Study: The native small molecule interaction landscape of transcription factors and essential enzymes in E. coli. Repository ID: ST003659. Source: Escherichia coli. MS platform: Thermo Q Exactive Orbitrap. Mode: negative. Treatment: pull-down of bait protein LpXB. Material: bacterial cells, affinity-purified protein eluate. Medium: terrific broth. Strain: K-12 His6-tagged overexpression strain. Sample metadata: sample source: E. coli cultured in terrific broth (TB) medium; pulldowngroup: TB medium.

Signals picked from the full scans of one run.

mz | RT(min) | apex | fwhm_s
342.798 | 6.45 | 1.9e4 | 14
273.883 | 6.47 | 1.2e5 | 128
241.976 | 6.47 | 7.6e4 | 76
228.931 | 6.47 | 2.7e4 | 26
158.992 | 6.47 | 2.0e4 | 9
236.105 | 6.50 | 1.1e5 | 5
221.154 | 6.50 | 7.1e4 | 8
225.149 | 6.50 | 5.0e4 | 10
195.138 | 6.50 | 2.6e4 | 25
162.913 | 6.50 | 2.4e4 | 6
123.080 | 6.50 | 2.4e4 | 199
187.115 | 6.50 | 2.1e4 | 10
209.154 | 6.52 | 3.7e4 | 20
188.092 | 6.52 | 2.5e4 | 65
221.121 | 6.54 | 6.5e4 | 8
295.155 | 6.54 | 4.6e4 | 13
177.094 | 6.54 | 3.5e4 | 35
309.170 | 6.56 | 1.5e5 | 10
274.880 | 6.56 | 5.1e4 | 134
317.195 | 6.56 | 4.7e4 | 20
241.870 | 6.56 | 4.7e4 | 60
283.191 | 6.56 | 3.8e4 | 56
304.192 | 6.56 | 2.6e4 | 15
315.181 | 6.56 | 2.0e4 | 30
262.976 | 6.58 | 1.2e5 | 6
147.083 | 6.58 | 6.8e4 | 35
217.180 | 6.58 | 4.7e4 | 9
170.995 | 6.58 | 4.2e4 | 160
300.018 | 6.58 | 3.2e4 | 39
130.991 | 6.58 | 2.2e4 | 19
144.102 | 6.58 | 2.2e4 | 15
280.983 | 6.60 | 1.3e5 | 8
344.979 | 6.60 | 1.2e5 | 6
286.002 | 6.60 | 4.6e4 | 67
341.233 | 6.60 | 4.4e4 | 24
301.038 | 6.60 | 4.2e4 | 37
397.186 | 6.60 | 3.5e4 | 9
152.985 | 6.60 | 2.7e4 | 65
241.038 | 6.62 | 9.3e4 | 31
181.049 | 6.62 | 2.1e4 | 13
411.348 | 6.64 | 5.1e4 | 6
338.795 | 6.64 | 3.5e4 | 41
138.909 | 6.64 | 2.8e4 | 116
279.917 | 6.66 | 9.6e4 | 9
187.112 | 6.66 | 4.9e4 | 6
241.180 | 6.66 | 4.5e4 | 105
110.023 | 6.66 | 2.7e4 | 232
133.065 | 6.68 | 3.6e4 | 9
194.988 | 6.68 | 2.4e4 | 31
214.181 | 6.70 | 4.3e4 | 5
325.238 | 6.70 | 4.2e4 | 7
311.223 | 6.70 | 3.9e4 | 53
153.018 | 6.70 | 2.9e4 | 245
118.931 | 6.72 | 1.0e5 | 133
216.830 | 6.72 | 9.0e4 | 67
197.154 | 6.72 | 5.7e4 | 14
143.914 | 6.72 | 5.3e4 | 60
340.795 | 6.72 | 4.8e4 | 55
149.951 | 6.72 | 4.2e4 | 57
227.986 | 6.72 | 4.1e4 | 37
315.254 | 6.72 | 4.1e4 | 14
138.018 | 6.72 | 3.9e4 | 214
151.987 | 6.72 | 3.8e4 | 104
175.024 | 6.72 | 3.7e4 | 79
116.961 | 6.72 | 3.7e4 | 62
257.066 | 6.72 | 3.7e4 | 66
358.993 | 6.72 | 3.2e4 | 36
136.862 | 6.72 | 3.0e4 | 26
415.234 | 6.72 | 3.0e4 | 12
169.069 | 6.72 | 2.6e4 | 40
201.039 | 6.72 | 2.6e4 | 69
242.867 | 6.72 | 2.4e4 | 26
123.080 | 6.72 | 2.2e4 | 9
399.275 | 6.74 | 5.1e4 | 10
225.025 | 6.74 | 2.7e4 | 12
122.032 | 6.74 | 2.7e4 | 14
261.222 | 6.74 | 2.6e4 | 234
167.850 | 6.77 | 7.1e4 | 118
431.218 | 6.77 | 5.7e4 | 6
154.050 | 6.77 | 5.0e4 | 329
380.032 | 6.77 | 4.6e4 | 30
224.027 | 6.77 | 3.3e4 | 50
171.847 | 6.77 | 3.2e4 | 70
285.171 | 6.77 | 2.5e4 | 6
341.197 | 6.77 | 2.4e4 | 16
250.144 | 6.79 | 7.1e4 | 11
394.975 | 6.79 | 4.9e4 | 6
270.215 | 6.79 | 3.6e4 | 21
186.040 | 6.79 | 2.5e4 | 22
240.087 | 6.79 | 2.1e4 | 14
383.280 | 6.81 | 6.6e4 | 17
453.395 | 6.81 | 5.9e4 | 5
315.136 | 6.81 | 4.8e4 | 10
248.080 | 6.81 | 4.7e4 | 22
298.247 | 6.81 | 2.6e4 | 5
194.071 | 6.83 | 9.5e4 | 7
164.070 | 6.83 | 5.1e4 | 5
327.254 | 6.83 | 4.7e4 | 9
191.110 | 6.83 | 4.7e4 | 24
368.976 | 6.85 | 1.4e5 | 10
